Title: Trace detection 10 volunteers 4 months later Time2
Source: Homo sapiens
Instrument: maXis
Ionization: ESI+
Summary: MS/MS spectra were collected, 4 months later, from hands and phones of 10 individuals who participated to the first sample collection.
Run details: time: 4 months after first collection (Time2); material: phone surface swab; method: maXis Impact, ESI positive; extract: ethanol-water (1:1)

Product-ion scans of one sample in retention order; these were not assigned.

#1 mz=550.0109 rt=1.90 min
mz[113.963]=41, mz[209.076]=43, mz[247.931]=41, mz[336.174]=40, mz[383.096]=45, mz[391.037]=43, mz[469.106]=43, mz[498.991]=43, mz[518.998]=41, mz[526.997]=100, mz[528.020]=65, mz[531.137]=41, mz[534.997]=43, mz[536.985]=43

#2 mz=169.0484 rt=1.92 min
mz[86.098]=51, mz[97.989]=29, mz[105.071]=32, mz[113.964]=32, mz[127.080]=37, mz[130.016]=36, mz[133.070]=34, mz[136.064]=53, mz[144.986]=35, mz[158.022]=36, mz[159.002]=20, mz[166.055]=38, mz[169.047]=100

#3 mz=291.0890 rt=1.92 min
mz[123.044]=100, mz[139.040]=50, mz[140.037]=56, mz[146.977]=67, mz[147.049]=51, mz[166.075]=46, mz[169.051]=49, mz[179.067]=50, mz[238.152]=60, mz[248.047]=56, mz[249.048]=46, mz[269.153]=53, mz[273.174]=47, mz[274.040]=50

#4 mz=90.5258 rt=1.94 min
mz[79.019]=100, mz[88.024]=30

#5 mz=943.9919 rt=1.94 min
mz[409.370]=13, mz[411.063]=13, mz[421.151]=12, mz[451.490]=12, mz[549.087]=11, mz[562.846]=13, mz[575.232]=12, mz[655.636]=14, mz[672.886]=11, mz[774.106]=13, mz[836.593]=13, mz[854.080]=12, mz[940.613]=12, mz[943.995]=100

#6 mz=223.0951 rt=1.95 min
mz[83.049]=15, mz[111.079]=18, mz[113.963]=17, mz[134.943]=16, mz[159.970]=14, mz[164.971]=18, mz[177.160]=19, mz[179.035]=20, mz[180.952]=16, mz[184.003]=16, mz[193.078]=20, mz[202.108]=18, mz[205.078]=14, mz[223.095]=100

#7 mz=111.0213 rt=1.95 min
mz[79.019]=100, mz[79.960]=5, mz[87.006]=42, mz[88.022]=46, mz[99.012]=41, mz[100.015]=33, mz[100.035]=43, mz[102.031]=32

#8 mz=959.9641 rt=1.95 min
mz[223.022]=53, mz[356.746]=45, mz[425.053]=52, mz[457.289]=60, mz[469.917]=38, mz[485.502]=38, mz[617.365]=48, mz[653.086]=47, mz[681.561]=52, mz[799.781]=38, mz[833.551]=38, mz[940.961]=40, mz[957.981]=42, mz[959.964]=100

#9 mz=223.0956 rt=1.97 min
mz[99.046]=49, mz[141.954]=100, mz[167.108]=44, mz[181.048]=50, mz[181.131]=43, mz[182.984]=38, mz[188.157]=48, mz[190.065]=42, mz[193.084]=71, mz[194.941]=43, mz[196.085]=39, mz[202.997]=47, mz[215.055]=50, mz[219.049]=35

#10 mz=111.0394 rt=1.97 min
mz[88.990]=67, mz[97.028]=93, mz[99.979]=39, mz[111.039]=100

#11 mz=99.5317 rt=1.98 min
mz[79.018]=40, mz[88.025]=48, mz[91.010]=56, mz[97.030]=100

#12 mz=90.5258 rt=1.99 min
mz[79.017]=48, mz[88.027]=100

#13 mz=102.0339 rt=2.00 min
mz[79.017]=61, mz[84.964]=9, mz[88.022]=100, mz[88.121]=3, mz[88.877]=5, mz[89.042]=12, mz[91.027]=13, mz[91.946]=7, mz[97.029]=40, mz[99.899]=7

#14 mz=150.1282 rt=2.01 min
mz[97.989]=4, mz[110.010]=5, mz[117.983]=3, mz[119.079]=4, mz[122.095]=3, mz[131.929]=4, mz[132.001]=10, mz[132.865]=4, mz[133.930]=4, mz[135.101]=7, mz[135.128]=4, mz[138.049]=4, mz[141.023]=4, mz[150.128]=100

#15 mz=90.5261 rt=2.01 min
mz[79.016]=100, mz[80.021]=97, mz[87.001]=60, mz[88.023]=69

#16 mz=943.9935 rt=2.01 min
mz[155.074]=24, mz[165.054]=26, mz[195.033]=24, mz[311.180]=22, mz[395.129]=20, mz[514.045]=35, mz[565.942]=28, mz[663.748]=26, mz[713.628]=26, mz[753.988]=22, mz[797.671]=28, mz[828.084]=24, mz[940.985]=28, mz[943.994]=100

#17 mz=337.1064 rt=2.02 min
mz[115.076]=79, mz[153.085]=74, mz[173.020]=78, mz[197.917]=93, mz[208.082]=74, mz[221.148]=85, mz[223.103]=90, mz[243.079]=71, mz[253.981]=69, mz[294.966]=68, mz[299.106]=68, mz[312.863]=100, mz[319.183]=69, mz[324.265]=75

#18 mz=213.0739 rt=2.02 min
mz[101.061]=42, mz[131.933]=33, mz[133.054]=39, mz[135.042]=38, mz[143.994]=36, mz[169.012]=32, mz[173.070]=39, mz[176.112]=42, mz[193.039]=39, mz[194.130]=40, mz[195.104]=39, mz[203.040]=38, mz[206.975]=33, mz[213.072]=100

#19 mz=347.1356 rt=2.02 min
mz[106.038]=23, mz[121.103]=29, mz[151.109]=23, mz[153.068]=28, mz[185.079]=100, mz[195.038]=26, mz[197.078]=24, mz[243.144]=28, mz[261.016]=29, mz[271.073]=21, mz[272.937]=26, mz[299.147]=30, mz[343.077]=25, mz[345.221]=22

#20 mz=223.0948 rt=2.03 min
mz[95.085]=8, mz[133.083]=8, mz[137.034]=7, mz[141.961]=7, mz[177.022]=8, mz[179.112]=8, mz[183.103]=8, mz[192.040]=11, mz[193.048]=7, mz[198.136]=9, mz[199.994]=7, mz[217.036]=8, mz[221.036]=7, mz[223.095]=100

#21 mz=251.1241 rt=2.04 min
mz[81.068]=24, mz[138.042]=24, mz[141.160]=32, mz[143.006]=22, mz[145.101]=23, mz[168.986]=33, mz[173.080]=30, mz[187.072]=32, mz[193.088]=25, mz[210.145]=31, mz[227.953]=26, mz[231.086]=22, mz[233.039]=25, mz[251.125]=100

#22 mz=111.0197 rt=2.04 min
mz[79.017]=53, mz[86.944]=20, mz[87.003]=37, mz[88.025]=55, mz[91.023]=54, mz[97.010]=56, mz[97.034]=53, mz[97.948]=37, mz[98.884]=27, mz[99.014]=100, mz[100.011]=52, mz[100.033]=92, mz[100.093]=18, mz[101.989]=22

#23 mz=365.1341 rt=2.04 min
mz[168.090]=47, mz[170.997]=59, mz[185.014]=46, mz[189.040]=48, mz[191.023]=53, mz[197.014]=47, mz[205.090]=61, mz[235.094]=48, mz[257.042]=50, mz[258.124]=48, mz[285.157]=46, mz[321.765]=48, mz[340.006]=53, mz[365.137]=100

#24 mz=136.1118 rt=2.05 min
mz[109.095]=44, mz[122.032]=31, mz[124.038]=59, mz[136.113]=100

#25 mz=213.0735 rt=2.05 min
mz[125.073]=23, mz[126.005]=19, mz[141.051]=24, mz[143.997]=25, mz[149.090]=25, mz[155.076]=20, mz[165.066]=29, mz[167.075]=22, mz[171.990]=20, mz[177.096]=19, mz[189.051]=24, mz[193.081]=19, mz[204.065]=21, mz[213.074]=100

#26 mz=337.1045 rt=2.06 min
mz[111.041]=22, mz[139.994]=25, mz[149.064]=22, mz[181.056]=26, mz[189.029]=28, mz[224.091]=25, mz[231.044]=43, mz[242.053]=23, mz[281.105]=25, mz[298.006]=27, mz[309.087]=29, mz[319.157]=24, mz[335.172]=26, mz[337.106]=100

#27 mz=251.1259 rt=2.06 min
mz[89.025]=55, mz[105.028]=46, mz[114.974]=40, mz[117.083]=41, mz[165.051]=50, mz[167.064]=34, mz[193.085]=43, mz[205.130]=46, mz[205.152]=35, mz[221.092]=38, mz[228.068]=44, mz[231.089]=50, mz[247.054]=35, mz[251.126]=100

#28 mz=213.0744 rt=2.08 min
mz[84.964]=25, mz[113.937]=15, mz[125.987]=28, mz[133.065]=14, mz[135.079]=15, mz[137.097]=15, mz[143.994]=14, mz[153.090]=14, mz[155.077]=15, mz[180.067]=13, mz[189.040]=25, mz[195.096]=21, mz[203.105]=17, mz[213.075]=100

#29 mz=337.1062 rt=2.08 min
mz[136.076]=27, mz[145.101]=36, mz[173.088]=28, mz[180.163]=27, mz[187.086]=28, mz[203.071]=31, mz[231.053]=43, mz[246.098]=39, mz[276.973]=31, mz[277.079]=31, mz[302.132]=27, mz[319.221]=30, mz[335.190]=28, mz[337.103]=100

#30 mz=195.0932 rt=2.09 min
mz[89.057]=66, mz[123.045]=67, mz[125.983]=71, mz[136.080]=100, mz[137.020]=72, mz[138.068]=78, mz[141.054]=93, mz[145.041]=97, mz[149.090]=81, mz[154.967]=76, mz[161.056]=38, mz[162.984]=76, mz[176.966]=81, mz[179.003]=81

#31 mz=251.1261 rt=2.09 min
mz[99.082]=34, mz[113.125]=40, mz[115.962]=32, mz[125.062]=33, mz[131.050]=28, mz[155.066]=28, mz[173.075]=30, mz[181.059]=31, mz[191.092]=28, mz[229.999]=31, mz[233.789]=32, mz[240.063]=32, mz[240.998]=31, mz[251.124]=100

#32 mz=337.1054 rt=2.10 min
mz[131.002]=19, mz[190.026]=17, mz[195.102]=11, mz[205.994]=16, mz[219.022]=18, mz[223.100]=14, mz[225.036]=18, mz[227.134]=14, mz[249.083]=17, mz[297.161]=20, mz[313.209]=18, mz[327.110]=16, mz[333.120]=16, mz[337.105]=100

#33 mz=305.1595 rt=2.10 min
mz[117.036]=36, mz[137.060]=100, mz[169.077]=30, mz[170.067]=25, mz[170.217]=25, mz[182.992]=24, mz[185.079]=30, mz[198.091]=25, mz[214.250]=28, mz[219.995]=28, mz[241.088]=32, mz[248.069]=26, mz[259.059]=26, mz[271.138]=26

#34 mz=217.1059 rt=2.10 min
mz[84.962]=88, mz[109.097]=87, mz[123.072]=60, mz[144.079]=61, mz[145.084]=73, mz[153.011]=61, mz[153.093]=60, mz[154.995]=58, mz[155.106]=84, mz[164.987]=63, mz[181.086]=61, mz[183.104]=100, mz[199.092]=58, mz[199.133]=80

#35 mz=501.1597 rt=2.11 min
mz[116.067]=18, mz[238.118]=19, mz[241.162]=23, mz[247.828]=21, mz[257.096]=34, mz[290.102]=18, mz[298.137]=18, mz[299.147]=29, mz[317.088]=22, mz[330.977]=19, mz[434.530]=19, mz[482.241]=19, mz[499.107]=18, mz[501.158]=100

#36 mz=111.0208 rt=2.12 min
mz[87.007]=39, mz[88.021]=78, mz[90.008]=44, mz[91.001]=43, mz[97.024]=60, mz[98.007]=40, mz[99.020]=54, mz[100.009]=50, mz[100.029]=39, mz[100.973]=26, mz[100.995]=29, mz[101.987]=44, mz[102.035]=100, mz[109.022]=41

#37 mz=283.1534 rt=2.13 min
mz[113.061]=27, mz[123.114]=25, mz[131.107]=27, mz[163.119]=32, mz[165.090]=26, mz[177.117]=29, mz[223.101]=50, mz[239.158]=29, mz[247.116]=29, mz[247.245]=29, mz[251.062]=28, mz[263.179]=28, mz[266.170]=27, mz[283.153]=100

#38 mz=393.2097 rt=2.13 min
mz[93.038]=17, mz[149.026]=15, mz[195.086]=18, mz[223.093]=38, mz[305.028]=14, mz[309.038]=15, mz[311.159]=14, mz[313.159]=13, mz[315.121]=12, mz[329.172]=12, mz[358.779]=16, mz[377.114]=13, mz[391.124]=14, mz[393.210]=100

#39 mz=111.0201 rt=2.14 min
mz[79.016]=100, mz[88.032]=38, mz[91.968]=21, mz[97.030]=76, mz[99.011]=84, mz[100.037]=100, mz[105.934]=41

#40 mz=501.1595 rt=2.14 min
mz[160.088]=17, mz[161.069]=17, mz[171.029]=16, mz[183.036]=16, mz[242.152]=18, mz[265.103]=18, mz[283.138]=16, mz[296.020]=20, mz[297.155]=17, mz[298.917]=16, mz[299.149]=16, mz[301.082]=17, mz[312.695]=22, mz[501.159]=100

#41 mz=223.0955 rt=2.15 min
mz[97.993]=5, mz[111.123]=5, mz[128.020]=5, mz[156.030]=4, mz[158.027]=5, mz[161.102]=4, mz[172.113]=6, mz[174.019]=5, mz[176.975]=4, mz[180.032]=5, mz[200.986]=4, mz[207.104]=5, mz[207.133]=5, mz[223.095]=100

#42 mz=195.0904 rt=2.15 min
mz[116.933]=7, mz[124.014]=8, mz[130.968]=7, mz[138.068]=14, mz[139.071]=7, mz[153.963]=7, mz[154.970]=10, mz[162.056]=11, mz[163.796]=7, mz[165.996]=11, mz[170.969]=9, mz[178.067]=6, mz[188.021]=9, mz[195.089]=100

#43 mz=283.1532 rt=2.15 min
mz[136.078]=22, mz[140.155]=20, mz[162.142]=21, mz[179.110]=28, mz[197.126]=20, mz[221.139]=24, mz[223.096]=56, mz[225.096]=20, mz[243.151]=25, mz[255.064]=25, mz[256.082]=22, mz[259.046]=20, mz[265.187]=24, mz[283.150]=100

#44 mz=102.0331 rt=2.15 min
mz[79.019]=100, mz[84.108]=10, mz[88.023]=98, mz[91.023]=23, mz[97.031]=24

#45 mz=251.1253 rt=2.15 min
mz[83.058]=23, mz[87.054]=23, mz[89.061]=23, mz[115.965]=23, mz[138.061]=24, mz[153.132]=24, mz[167.067]=21, mz[173.081]=23, mz[173.133]=26, mz[179.112]=24, mz[189.086]=22, mz[205.926]=22, mz[231.068]=23, mz[251.128]=100

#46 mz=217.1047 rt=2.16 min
mz[119.032]=32, mz[125.093]=31, mz[144.083]=40, mz[153.103]=33, mz[155.077]=37, mz[165.088]=35, mz[181.088]=50, mz[183.100]=100, mz[189.034]=33, mz[197.011]=31, mz[199.030]=31, mz[199.134]=30, mz[201.116]=53, mz[217.108]=92

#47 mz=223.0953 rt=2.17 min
mz[110.974]=7, mz[129.830]=6, mz[159.075]=13, mz[169.085]=6, mz[181.984]=6, mz[182.017]=7, mz[185.074]=8, mz[189.130]=6, mz[207.101]=6, mz[211.021]=7, mz[211.049]=7, mz[212.231]=6, mz[217.074]=6, mz[223.094]=100

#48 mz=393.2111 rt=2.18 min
mz[85.104]=12, mz[149.020]=18, mz[177.004]=15, mz[181.048]=12, mz[186.069]=16, mz[195.090]=26, mz[211.099]=14, mz[213.072]=13, mz[228.116]=17, mz[233.118]=15, mz[261.113]=16, mz[348.209]=20, mz[349.008]=14, mz[393.209]=100

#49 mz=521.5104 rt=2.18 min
mz[180.027]=44, mz[217.083]=46, mz[223.093]=63, mz[257.096]=47, mz[269.150]=47, mz[293.052]=46, mz[299.100]=59, mz[326.272]=44, mz[337.091]=53, mz[450.864]=55, mz[455.894]=48, mz[490.483]=45, mz[493.167]=58, mz[498.510]=100

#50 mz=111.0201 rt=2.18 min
mz[83.080]=69, mz[91.027]=73, mz[95.863]=7, mz[99.012]=100, mz[100.029]=65, mz[101.007]=75

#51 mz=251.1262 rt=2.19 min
mz[110.976]=14, mz[164.061]=14, mz[173.083]=23, mz[186.026]=19, mz[189.127]=15, mz[191.059]=18, mz[203.083]=16, mz[229.076]=16, mz[233.118]=15, mz[233.151]=13, mz[235.121]=23, mz[240.057]=16, mz[245.029]=13, mz[251.125]=100

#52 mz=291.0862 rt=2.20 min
mz[123.046]=55, mz[139.040]=100, mz[140.046]=19, mz[147.042]=18, mz[156.996]=21, mz[165.054]=48, mz[207.068]=25, mz[209.022]=20, mz[217.112]=18, mz[249.073]=19, mz[253.788]=19, mz[257.099]=21, mz[274.907]=19, mz[289.135]=21

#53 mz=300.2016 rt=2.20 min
mz[94.065]=19, mz[137.058]=19, mz[148.993]=18, mz[162.045]=19, mz[192.968]=21, mz[240.239]=27, mz[257.067]=22, mz[259.001]=20, mz[264.177]=21, mz[268.067]=38, mz[279.067]=22, mz[281.139]=22, mz[283.177]=100, mz[284.127]=21

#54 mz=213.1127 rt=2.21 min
mz[89.067]=50, mz[97.062]=36, mz[108.089]=34, mz[119.086]=36, mz[153.061]=33, mz[154.120]=69, mz[163.076]=33, mz[167.073]=37, mz[169.069]=34, mz[183.108]=44, mz[195.096]=34, mz[201.020]=41, mz[201.091]=37, mz[213.114]=100

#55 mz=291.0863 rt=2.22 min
mz[95.045]=37, mz[121.114]=37, mz[123.044]=100, mz[124.047]=39, mz[128.047]=41, mz[139.040]=67, mz[139.062]=62, mz[140.040]=37, mz[147.047]=41, mz[231.044]=42, mz[240.005]=37, mz[249.080]=39, mz[273.061]=41, mz[291.090]=85

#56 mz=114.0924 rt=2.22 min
mz[100.993]=12, mz[105.954]=13, mz[114.091]=100

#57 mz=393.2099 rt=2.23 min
mz[112.054]=17, mz[167.034]=13, mz[181.049]=13, mz[195.095]=14, mz[204.003]=17, mz[223.052]=13, mz[251.084]=12, mz[276.105]=16, mz[277.106]=12, mz[298.075]=12, mz[315.114]=12, mz[318.007]=12, mz[355.042]=12, mz[393.214]=100

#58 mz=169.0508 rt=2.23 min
mz[93.036]=26, mz[99.084]=31, mz[109.022]=44, mz[109.062]=22, mz[111.047]=30, mz[121.101]=31, mz[126.035]=24, mz[141.057]=51, mz[150.067]=32, mz[151.043]=31, mz[151.073]=24, mz[161.056]=39, mz[166.058]=34, mz[169.049]=100

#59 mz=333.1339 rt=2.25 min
mz[125.056]=20, mz[137.061]=52, mz[167.071]=100, mz[183.041]=23, mz[183.098]=29, mz[191.037]=23, mz[197.059]=27, mz[217.059]=22, mz[227.089]=24, mz[288.092]=24, mz[291.035]=24, mz[303.088]=31, mz[315.119]=35, mz[331.219]=21

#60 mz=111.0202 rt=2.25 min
mz[77.999]=46, mz[79.018]=53, mz[87.002]=50, mz[88.026]=62, mz[97.011]=67, mz[97.031]=67, mz[97.950]=30, mz[98.003]=74, mz[98.959]=55, mz[99.011]=76, mz[100.014]=100, mz[100.121]=9, mz[108.021]=60, mz[109.018]=54

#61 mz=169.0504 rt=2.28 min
mz[93.030]=36, mz[123.076]=34, mz[125.067]=37, mz[126.034]=32, mz[132.960]=35, mz[138.047]=35, mz[140.110]=33, mz[141.092]=37, mz[141.949]=35, mz[151.074]=52, mz[153.021]=32, mz[160.050]=36, mz[161.975]=37, mz[169.050]=100

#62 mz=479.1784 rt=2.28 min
mz[103.037]=39, mz[167.071]=68, mz[185.080]=62, mz[194.063]=62, mz[197.080]=47, mz[209.079]=100, mz[210.082]=88, mz[211.064]=42, mz[227.094]=67, mz[257.095]=57, mz[267.126]=39, mz[281.102]=80, mz[309.086]=46, mz[317.121]=62

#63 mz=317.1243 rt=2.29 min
mz[150.064]=28, mz[167.069]=26, mz[169.043]=25, mz[182.058]=26, mz[209.083]=100, mz[221.080]=37, mz[227.091]=44, mz[227.125]=26, mz[230.071]=26, mz[240.060]=27, mz[242.989]=25, mz[251.094]=39, mz[283.151]=27, mz[299.113]=26

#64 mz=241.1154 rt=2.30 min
mz[102.946]=73, mz[125.101]=80, mz[133.068]=73, mz[143.118]=85, mz[177.134]=76, mz[181.080]=87, mz[183.011]=88, mz[185.112]=79, mz[190.073]=83, mz[192.965]=87, mz[195.122]=96, mz[197.076]=81, mz[219.028]=84, mz[225.060]=100

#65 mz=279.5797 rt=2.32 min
mz[132.073]=29, mz[156.079]=39, mz[162.089]=35, mz[185.079]=65, mz[193.837]=32, mz[208.042]=34, mz[225.066]=33, mz[255.096]=34, mz[259.067]=52, mz[260.070]=33, mz[268.078]=100, mz[268.197]=31, mz[271.109]=37, mz[277.071]=58

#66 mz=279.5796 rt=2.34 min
mz[109.101]=42, mz[116.987]=43, mz[125.022]=46, mz[127.040]=48, mz[159.082]=44, mz[179.102]=46, mz[185.079]=65, mz[202.060]=45, mz[210.995]=44, mz[214.088]=44, mz[223.055]=44, mz[259.064]=74, mz[268.072]=88, mz[277.073]=100

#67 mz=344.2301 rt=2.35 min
mz[89.059]=23, mz[145.055]=24, mz[154.060]=29, mz[170.059]=23, mz[182.052]=22, mz[185.082]=100, mz[198.125]=21, mz[199.098]=26, mz[211.073]=28, mz[248.038]=21, mz[268.060]=21, mz[299.045]=22, mz[327.204]=58, mz[328.206]=44

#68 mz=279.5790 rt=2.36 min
mz[154.059]=31, mz[183.068]=32, mz[185.080]=41, mz[191.062]=27, mz[214.050]=27, mz[217.071]=33, mz[219.016]=27, mz[220.099]=29, mz[223.053]=82, mz[232.058]=25, mz[259.069]=100, mz[263.091]=38, mz[268.071]=77, mz[277.074]=29

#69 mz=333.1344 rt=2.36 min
mz[85.065]=15, mz[122.056]=16, mz[137.060]=86, mz[138.065]=16, mz[153.056]=32, mz[167.072]=100, mz[168.077]=38, mz[221.075]=16, mz[228.161]=14, mz[264.983]=15, mz[269.052]=14, mz[273.115]=14, mz[297.275]=14, mz[301.096]=15

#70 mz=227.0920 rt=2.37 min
mz[85.034]=18, mz[87.055]=18, mz[99.042]=22, mz[100.093]=19, mz[114.092]=17, mz[142.000]=24, mz[143.958]=21, mz[146.109]=18, mz[166.061]=20, mz[178.065]=39, mz[209.079]=34, mz[209.160]=19, mz[215.067]=23, mz[227.094]=100

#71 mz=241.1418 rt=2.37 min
mz[106.036]=20, mz[109.064]=17, mz[139.040]=17, mz[145.017]=22, mz[165.095]=18, mz[166.997]=19, mz[169.160]=16, mz[176.057]=16, mz[205.198]=19, mz[207.140]=18, mz[221.930]=16, mz[223.138]=20, mz[225.157]=16, mz[241.142]=100

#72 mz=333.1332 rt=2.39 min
mz[137.062]=42, mz[137.139]=39, mz[138.056]=45, mz[149.066]=44, mz[167.070]=100, mz[169.090]=46, mz[198.130]=53, mz[210.059]=42, mz[240.063]=44, mz[252.088]=43, mz[253.116]=46, mz[293.120]=55, mz[299.151]=42, mz[303.127]=58

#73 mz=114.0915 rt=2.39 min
mz[87.068]=20, mz[114.092]=100

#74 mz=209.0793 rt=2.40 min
mz[95.052]=22, mz[109.095]=21, mz[123.047]=21, mz[128.011]=18, mz[128.935]=18, mz[148.126]=18, mz[150.027]=18, mz[150.062]=20, mz[165.092]=32, mz[179.075]=20, mz[191.070]=21, mz[191.150]=18, mz[199.103]=20, mz[209.079]=100

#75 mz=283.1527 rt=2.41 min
mz[85.065]=24, mz[89.057]=27, mz[127.037]=25, mz[150.127]=22, mz[177.054]=23, mz[207.058]=25, mz[223.100]=25, mz[247.136]=22, mz[249.148]=24, mz[256.939]=28, mz[263.224]=24, mz[264.177]=27, mz[267.119]=23, mz[283.152]=100

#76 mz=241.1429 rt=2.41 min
mz[113.127]=18, mz[121.068]=18, mz[143.101]=19, mz[157.073]=22, mz[167.976]=20, mz[172.068]=21, mz[174.137]=18, mz[195.055]=23, mz[195.130]=18, mz[207.140]=21, mz[211.139]=23, mz[221.029]=22, mz[223.093]=21, mz[241.141]=100

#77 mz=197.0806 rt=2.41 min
mz[111.119]=62, mz[128.017]=57, mz[133.100]=52, mz[139.127]=58, mz[151.037]=50, mz[155.069]=100, mz[163.116]=61, mz[167.067]=56, mz[173.977]=57, mz[174.971]=59, mz[175.044]=70, mz[179.067]=84, mz[183.998]=77, mz[193.128]=60

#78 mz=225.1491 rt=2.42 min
mz[85.104]=68, mz[97.971]=100, mz[99.040]=64, mz[121.104]=64, mz[123.094]=64, mz[123.117]=85, mz[126.970]=85, mz[165.102]=77, mz[181.091]=67, mz[188.083]=70, mz[207.067]=77, mz[209.122]=71, mz[213.090]=78, mz[214.087]=70

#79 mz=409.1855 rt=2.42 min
mz[97.030]=16, mz[180.078]=15, mz[205.016]=16, mz[211.101]=17, mz[220.101]=18, mz[241.134]=18, mz[247.067]=16, mz[251.125]=21, mz[295.134]=15, mz[341.232]=16, mz[357.980]=16, mz[380.173]=17, mz[389.209]=16, mz[409.185]=100

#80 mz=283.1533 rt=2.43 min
mz[91.059]=28, mz[119.090]=19, mz[145.958]=19, mz[170.038]=19, mz[185.093]=19, mz[209.088]=23, mz[223.100]=21, mz[235.097]=20, mz[239.108]=18, mz[241.088]=20, mz[249.148]=22, mz[265.141]=39, mz[268.083]=24, mz[283.151]=100

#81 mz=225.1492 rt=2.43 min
mz[85.028]=74, mz[90.031]=41, mz[118.969]=34, mz[123.077]=35, mz[123.116]=52, mz[137.097]=35, mz[143.965]=36, mz[159.967]=53, mz[184.970]=43, mz[191.106]=34, mz[207.138]=51, mz[208.147]=37, mz[209.148]=33, mz[225.152]=100

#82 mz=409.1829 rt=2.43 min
mz[163.045]=10, mz[167.077]=11, mz[174.058]=11, mz[211.104]=12, mz[247.064]=12, mz[249.101]=10, mz[268.079]=16, mz[287.016]=11, mz[296.092]=14, mz[325.209]=12, mz[326.103]=14, mz[381.116]=13, mz[407.200]=10, mz[409.182]=100

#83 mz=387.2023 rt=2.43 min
mz[95.086]=62, mz[141.092]=27, mz[172.134]=30, mz[189.127]=39, mz[207.140]=100, mz[208.142]=30, mz[225.149]=48, mz[269.117]=30, mz[293.035]=28, mz[302.067]=29, mz[315.029]=28, mz[372.279]=30, mz[380.134]=36, mz[385.097]=32

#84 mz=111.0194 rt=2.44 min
mz[79.015]=65, mz[81.935]=32, mz[87.003]=96, mz[88.022]=100, mz[88.999]=82, mz[90.022]=80, mz[100.009]=68, mz[100.035]=18, mz[109.116]=28

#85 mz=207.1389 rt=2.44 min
mz[105.032]=39, mz[107.080]=37, mz[123.085]=34, mz[136.027]=33, mz[143.988]=40, mz[148.057]=32, mz[149.049]=33, mz[151.070]=35, mz[165.059]=39, mz[173.038]=30, mz[182.974]=31, mz[191.150]=30, mz[204.071]=32, mz[207.137]=100

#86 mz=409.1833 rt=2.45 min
mz[203.083]=15, mz[209.083]=16, mz[235.054]=16, mz[252.151]=16, mz[276.152]=16, mz[278.160]=24, mz[280.225]=16, mz[303.116]=16, mz[325.913]=16, mz[347.111]=34, mz[386.681]=18, mz[391.208]=16, mz[392.140]=17, mz[409.183]=100

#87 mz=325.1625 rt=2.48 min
mz[95.085]=34, mz[127.078]=38, mz[165.049]=37, mz[179.104]=46, mz[211.090]=36, mz[213.107]=33, mz[227.083]=37, mz[265.038]=35, mz[279.100]=53, mz[281.059]=40, mz[292.065]=33, mz[301.026]=36, mz[323.114]=34, mz[325.162]=100

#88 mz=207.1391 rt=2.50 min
mz[84.959]=78, mz[132.057]=64, mz[135.119]=67, mz[141.984]=65, mz[147.117]=80, mz[149.097]=71, mz[151.119]=66, mz[156.025]=100, mz[159.030]=65, mz[161.146]=100, mz[163.076]=88, mz[165.069]=65, mz[166.088]=82, mz[177.054]=64

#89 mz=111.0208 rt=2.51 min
mz[77.995]=74, mz[79.016]=85, mz[88.003]=79, mz[88.025]=100, mz[97.028]=93, mz[98.011]=41, mz[99.014]=44, mz[100.035]=74, mz[102.031]=85

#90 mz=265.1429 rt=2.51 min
mz[113.074]=68, mz[132.087]=61, mz[145.036]=69, mz[153.098]=77, mz[171.055]=60, mz[173.138]=64, mz[175.070]=61, mz[187.053]=74, mz[193.087]=84, mz[201.122]=77, mz[219.137]=89, mz[248.141]=100, mz[249.105]=87, mz[256.124]=64

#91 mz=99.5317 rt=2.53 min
mz[77.994]=40, mz[79.004]=36, mz[82.011]=22, mz[88.004]=100, mz[88.024]=81, mz[91.023]=39, mz[97.028]=35
